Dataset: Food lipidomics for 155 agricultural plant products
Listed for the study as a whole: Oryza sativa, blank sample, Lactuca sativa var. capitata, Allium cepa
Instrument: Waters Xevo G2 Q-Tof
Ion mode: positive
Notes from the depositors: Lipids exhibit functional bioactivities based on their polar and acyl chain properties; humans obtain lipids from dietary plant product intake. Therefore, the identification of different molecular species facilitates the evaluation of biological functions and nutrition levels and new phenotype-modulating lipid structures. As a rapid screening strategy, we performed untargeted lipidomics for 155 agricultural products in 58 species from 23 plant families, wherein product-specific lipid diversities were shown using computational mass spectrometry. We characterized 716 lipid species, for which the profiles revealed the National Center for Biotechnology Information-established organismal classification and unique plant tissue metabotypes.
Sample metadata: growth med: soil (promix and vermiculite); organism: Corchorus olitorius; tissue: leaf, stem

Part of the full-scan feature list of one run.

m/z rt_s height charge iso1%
581.3944 156 1.1e3 - -
824.5334 156 9.2e2 - -
659.4602 156 6.3e2 - -
841.5467 156 4.4e2 - -
190.9597 157 5.8e2 - -
1077.9041 158 1.5e3 - -
1077.5541 158 1.4e3 - -
339.2880 158 9.5e2 - -
568.4132 158 8.9e2 - -
171.1530 158 5.3e2 - -
568.4324 158 5.0e2 - -
787.4816 159 1.3e3 - -
619.4323 159 8.9e2 - -
420.2827 159 8.0e2 - -
419.7767 159 7.5e2 - -
125.1082 159 4.6e2 - -
114.0938 159 3.5e2 - -
643.4681 160 4.3e2 - -
566.3892 160 1.4e3 - -
1095.3011 160 4.1e2 - -
808.5502 161 1.4e3 1 70
821.5438 161 1.1e3 - -
170.1294 161 7.3e2 - -
824.5337 161 7.1e2 - -
190.9620 161 5.8e2 - -
688.4761 161 4.3e2 - -
491.3658 162 1.2e3 - -
971.6039 162 9.0e2 - -
492.3631 162 7.0e2 - -
970.6134 163 1.2e3 - -
991.5592 163 9.7e2 1 73
603.3440 163 7.7e2 - -
128.1070 163 6.5e2 - -
645.4090 163 6.0e2 - -
733.4696 163 5.4e2 - -
773.5190 163 5.4e2 - -
375.2665 163 5.1e2 - -
377.2474 163 3.8e2 - -
155.1094 163 3.6e2 - -
602.3190 164 1.1e3 - -
393.2767 164 4.3e2 - -
968.5939 164 4.2e2 - -
193.1646 164 4.0e2 - -
602.2221 164 3.4e2 - -
328.3197 165 4.6e2 - -
493.3510 165 3.8e2 - -
222.1603 165 3.5e2 - -
567.4242 167 6.3e2 - -
712.4869 167 3.4e2 - -
810.5249 167 1.1e3 1 54
566.3772 167 8.8e2 - -
1076.8863 167 5.0e2 - -
950.2685 167 4.2e2 - -
800.5030 168 6.3e2 - -
792.5120 168 4.8e2 - -
442.3936 169 9.9e2 - -
429.2868 169 8.2e2 - -
410.7809 169 5.9e2 - -
433.3680 169 5.3e2 - -
826.5603 169 4.8e2 - -
601.5535 169 4.1e2 - -
830.5528 169 5.4e2 1 70
826.5734 170 6.5e2 - -
428.7861 171 1.6e3 1 12
199.1676 171 4.4e2 - -
190.9582 172 7.3e2 - -
1073.2260 172 6.6e2 - -
302.2149 172 6.3e2 - -
410.7720 172 4.6e2 - -
617.4256 172 3.7e2 - -
139.1225 172 3.5e2 - -
184.0730 172 8.9e2 - -
169.1327 172 8.1e2 - -
434.2899 172 7.4e2 - -
311.2357 172 7.4e2 - -
1148.6832 172 5.8e2 - -
825.5458 172 5.7e2 - -
690.4992 172 5.4e2 - -
211.1710 172 5.2e2 - -
673.4925 172 4.1e2 - -
301.2161 172 3.9e2 - -
183.1474 172 3.8e2 - -
780.5167 173 8.4e2 1 42
565.4014 173 5.8e2 - -
602.3527 173 5.5e2 - -
970.6141 173 1.5e3 - -
804.5440 173 6.1e2 - -
432.7881 174 1.3e3 2 74
412.7734 174 7.1e2 - -
520.3516 174 5.4e2 - -
812.5364 174 4.8e2 - -
114.0928 175 5.0e2 - -
410.7790 175 3.8e2 - -
213.1875 175 3.6e2 - -
1599.3435 176 1.2e3 - -
827.5436 176 7.0e2 - -
688.4946 176 5.3e2 - -
836.5922 177 6.4e2 1 70
790.5558 177 4.8e2 - -
866.5916 178 1.6e3 - -
810.5648 178 1.3e3 1 33
171.1411 178 6.7e2 - -
797.5505 178 4.7e2 - -
846.4710 178 4.5e2 - -
659.4794 178 3.9e2 - -
427.8008 178 3.5e2 - -
794.5241 179 9.6e2 - -
586.4485 179 5.5e2 - -
756.5196 179 4.7e2 - -
798.5639 180 1.5e3 - -
791.5359 180 6.6e2 - -
811.5074 180 6.2e2 - -
689.4926 180 3.8e2 - -
797.5218 180 3.5e2 - -
779.5201 181 1.4e3 1 66
794.5399 181 8.2e2 1 45
420.2834 181 4.0e2 - -
170.1296 182 8.6e2 - -
445.3613 182 7.4e2 - -
567.3835 182 6.7e2 - -
688.4725 182 4.7e2 - -
604.4463 182 9.6e2 - -
924.5904 184 7.6e2 - -
441.7913 184 6.5e2 - -
411.7854 186 9.3e2 2 53
790.5221 186 9.1e2 - -
343.2724 186 8.6e2 - -
683.5236 186 6.7e2 - -
617.4230 186 6.6e2 - -
413.2707 186 5.1e2 - -
771.5371 186 3.4e2 - -
436.3281 188 1.4e3 - -
798.5788 188 1.3e3 - -
261.1536 188 7.3e2 - -
413.2638 188 7.3e2 - -
815.5883 188 5.9e2 - -
191.0724 188 5.0e2 - -
838.5681 188 4.6e2 - -
685.5460 188 4.0e2 - -
815.5490 190 1.2e3 - -
796.5614 190 6.9e2 - -
712.4848 190 4.9e2 1 51
778.5320 190 4.2e2 - -
795.5362 190 3.6e2 - -
811.5725 192 1.0e3 - -
424.7909 192 9.3e2 2 45
149.9319 192 9.1e2 - -
800.5591 192 6.7e2 1 54
775.5158 192 4.7e2 - -
331.2775 194 1.5e3 - -
432.2996 194 7.2e2 - -
171.1501 194 6.1e2 - -
842.5868 194 3.9e2 - -
900.5731 196 3.4e2 - -
111.0941 198 6.1e2 - -
188.9592 198 5.1e2 - -
142.0302 198 5.0e2 - -
199.1754 198 3.9e2 - -
791.5623 199 1.3e3 - -
170.1345 199 9.4e2 - -
817.5797 199 8.8e2 - -
776.5810 199 6.8e2 - -
181.1221 199 5.8e2 - -
816.5644 199 1.1e3 - -
797.5790 199 4.7e2 - -
772.5478 200 1.3e3 - -
426.3090 200 1.2e3 - -
774.5544 200 1.0e3 1 66
602.4322 200 7.7e2 - -
825.5719 200 6.5e2 - -
111.0902 200 5.7e2 - -
128.1078 200 5.2e2 - -
816.5834 201 9.9e2 - -
169.1346 201 6.5e2 - -
188.9628 201 5.6e2 - -
404.7761 202 1.6e3 - -
321.3170 202 1.6e3 - -
750.5109 202 1.2e3 - -
818.5568 202 9.2e2 - -
840.5477 202 7.8e2 - -
546.4679 202 7.1e2 - -
848.5380 202 6.2e2 - -
782.5332 202 5.5e2 - -
664.4820 202 4.3e2 - -
392.7735 203 1.2e3 - -
822.5702 203 1.0e3 - -
714.5198 203 8.1e2 - -
690.5026 203 6.7e2 - -
190.9585 203 6.1e2 - -
770.5321 203 4.5e2 - -
306.2797 203 3.9e2 - -
710.4577 203 3.4e2 - -
181.1257 205 5.5e2 - -
211.1459 209 1.1e3 - -
848.5669 218 9.2e2 - -
188.9580 218 5.0e2 - -
783.5385 220 1.4e3 - -
337.2665 222 1.1e3 - -
774.5704 224 1.2e3 - -
1499.0191 224 5.2e2 - -
1521.0283 226 7.3e2 - -
1517.0424 231 1.2e3 - -
1474.0434 233 1.0e3 - -
824.5699 233 4.4e2 - -
851.5938 235 7.4e2 - -
815.6083 237 1.3e3 - -
718.5423 237 1.2e3 - -
1566.1743 240 1.5e3 - -
1410.0051 240 1.2e3 - -
866.5796 240 8.5e2 - -
1536.0965 242 5.7e2 - -
188.9598 244 6.1e2 - -
903.5619 246 1.6e3 - -
826.5961 248 1.3e3 - -
891.5597 248 1.3e3 - -
763.6039 248 6.9e2 - -
738.5059 248 6.4e2 - -
1422.0848 250 1.5e3 - -
184.0742 253 1.3e3 - -
1488.0955 253 8.0e2 - -
779.5225 255 1.2e3 - -
1567.1558 255 9.4e2 - -
1534.0829 255 7.9e2 - -
754.5473 257 1.0e3 - -
784.3384 257 9.5e2 - -
921.5693 257 6.3e2 - -
1494.1148 257 4.2e2 - -
1464.0993 259 1.4e3 - -
1509.1423 261 9.5e2 - -
827.6102 261 4.0e2 - -
1530.1522 263 1.4e3 - -
927.5231 263 1.2e3 - -
882.6530 263 7.4e2 - -
904.5636 265 7.3e2 - -
1523.1164 265 4.0e2 - -
721.5545 267 7.6e2 - -
714.5203 267 6.5e2 - -
905.4936 270 1.2e3 - -
803.5538 270 6.3e2 - -
840.6435 272 1.3e3 - -
826.6180 274 1.1e3 - -
675.5757 274 6.3e2 - -
967.5433 276 1.1e3 - -
1494.1773 276 9.7e2 1 53
733.5592 276 5.0e2 - -
577.5233 276 3.6e2 - -
808.5751 278 1.2e3 - -
1550.1496 278 5.1e2 - -
892.5034 280 6.1e2 - -
188.9594 280 5.8e2 - -
171.1512 280 4.8e2 - -
183.1508 282 5.8e2 - -
1555.2033 284 8.0e2 - -
822.6741 284 5.0e2 - -
601.4268 284 4.4e2 - -
732.5459 287 5.7e2 - -
761.4959 287 4.4e2 - -
820.6291 291 1.6e3 - -
183.1480 291 5.6e2 - -
678.5982 291 3.8e2 - -
760.4483 291 3.7e2 - -
778.5170 293 1.1e3 - -
666.6304 293 9.2e2 - -
149.0259 293 6.3e2 - -
129.1027 293 5.3e2 - -
838.6068 293 4.1e2 - -
837.6998 295 1.1e3 - -
1536.1991 295 7.0e2 - -
779.5398 295 6.5e2 - -
714.5160 295 4.4e2 1 72
1572.2285 295 3.5e2 - -
949.5668 297 1.4e3 - -
950.5853 297 1.2e3 - -
817.5783 297 7.9e2 1 71
905.5391 297 4.3e2 - -
924.6998 300 1.1e3 - -
1580.2559 300 7.6e2 - -
792.5723 300 6.9e2 - -
392.2881 300 3.6e2 - -
842.5756 301 9.4e2 - -
810.6007 301 8.4e2 - -
889.5196 301 6.0e2 - -
734.5644 301 4.7e2 - -
870.6953 301 4.5e2 - -
820.6912 303 7.7e2 - -
718.5275 303 7.0e2 - -
190.9559 303 6.9e2 - -
821.6807 303 6.8e2 - -
831.5871 303 6.4e2 - -
828.6165 303 4.8e2 - -
726.6254 305 1.5e3 - -
688.4893 305 1.2e3 - -
595.5175 305 1.2e3 - -
190.9592 305 6.4e2 - -
856.6058 305 4.9e2 - -
925.5228 307 1.6e3 1 63
904.5655 307 1.2e3 - -
111.0918 307 9.8e2 - -
802.6516 307 9.6e2 - -
169.1342 307 8.3e2 - -
170.1302 309 7.5e2 - -
690.5003 311 1.1e3 - -
865.5339 313 1.2e3 - -
1464.9915 313 1.1e3 - -
1342.3163 316 1.2e3 - -
894.1142 316 1.1e3 - -
899.5443 316 1.1e3 - -
1339.7986 316 1.0e3 2 224
847.7072 317 7.2e2 - -
896.7085 318 6.3e2 - -
953.5926 320 1.6e3 1 35
147.9350 322 9.2e2 - -
915.5198 322 6.9e2 - -
391.2835 324 1.6e3 - -
778.5245 324 6.8e2 1 42
781.5490 324 5.2e2 - -
780.5619 326 1.1e3 - -
188.9563 326 8.6e2 - -
149.0227 326 6.6e2 - -
613.4940 326 6.3e2 - -
689.4976 326 5.6e2 - -
128.1097 326 5.0e2 - -
460.3708 326 4.0e2 - -
782.6410 326 3.7e2 - -
994.7643 328 9.8e2 - -
147.9310 328 9.8e2 - -
783.5573 328 8.5e2 - -
953.7271 328 7.4e2 - -
763.6048 328 6.6e2 - -
183.1505 328 5.6e2 - -
427.3724 328 4.6e2 - -
443.3583 328 4.3e2 - -
717.5311 328 4.3e2 - -
812.5983 330 1.5e3 - -
597.4210 330 1.4e3 - -
765.6147 330 9.4e2 - -
712.5102 330 4.9e2 - -
643.5118 330 4.5e2 - -
567.4257 330 4.3e2 - -
167.0375 330 3.4e2 - -
954.5819 332 1.1e3 - -
597.4373 332 1.1e3 - -
903.5553 332 7.4e2 - -
829.6812 334 1.5e3 - -
688.4956 334 8.7e2 - -
803.6515 334 7.7e2 - -
820.6780 334 6.7e2 - -
1024.7646 336 3.8e2 - -
568.4265 338 1.0e3 - -
603.5558 338 5.5e2 - -
604.5347 339 1.2e3 - -
603.5350 339 1.0e3 - -
915.5217 339 8.9e2 1 59
190.9622 339 4.8e2 - -
397.3852 341 1.4e3 - -
859.6280 341 1.2e3 - -
858.6127 341 8.8e2 - -
812.6280 341 3.7e2 - -
916.5621 343 1.3e3 - -
858.7637 343 1.1e3 - -
712.4809 343 8.1e2 - -
952.7527 343 6.6e2 - -
991.6417 343 3.6e2 - -
857.7556 345 9.1e2 - -
555.4467 345 8.8e2 - -
916.5720 345 8.5e2 - -
190.9558 345 7.1e2 - -
804.6745 346 1.3e3 1 51
714.5076 346 1.0e3 - -
629.5527 346 5.7e2 - -
392.2853 346 4.0e2 - -
882.6475 346 3.8e2 - -
801.7325 347 1.4e3 - -
788.6092 347 1.3e3 - -
665.5889 347 8.9e2 - -
885.5367 347 8.7e2 - -
874.5723 347 8.4e2 - -
1047.7896 347 4.7e2 - -
891.5870 347 4.1e2 - -
1021.7967 347 1.5e3 - -
780.5534 347 1.3e3 - -
1192.8548 347 6.4e2 - -
785.5707 347 5.4e2 - -
1023.7928 347 3.7e2 - -
129.1041 347 3.6e2 - -
847.6369 349 1.6e3 - -
761.5892 349 1.1e3 - -
891.6036 349 9.3e2 - -
828.7502 349 8.9e2 - -
169.1318 349 8.9e2 - -
111.0925 349 7.9e2 - -
889.6050 349 7.2e2 - -
886.5557 349 6.4e2 - -
778.5299 349 5.2e2 - -
203.1791 349 3.5e2 - -
690.5103 350 1.5e3 - -
845.6743 350 1.4e3 - -
183.1479 350 4.8e2 - -
149.1334 350 3.9e2 - -
802.7386 350 3.5e2 - -
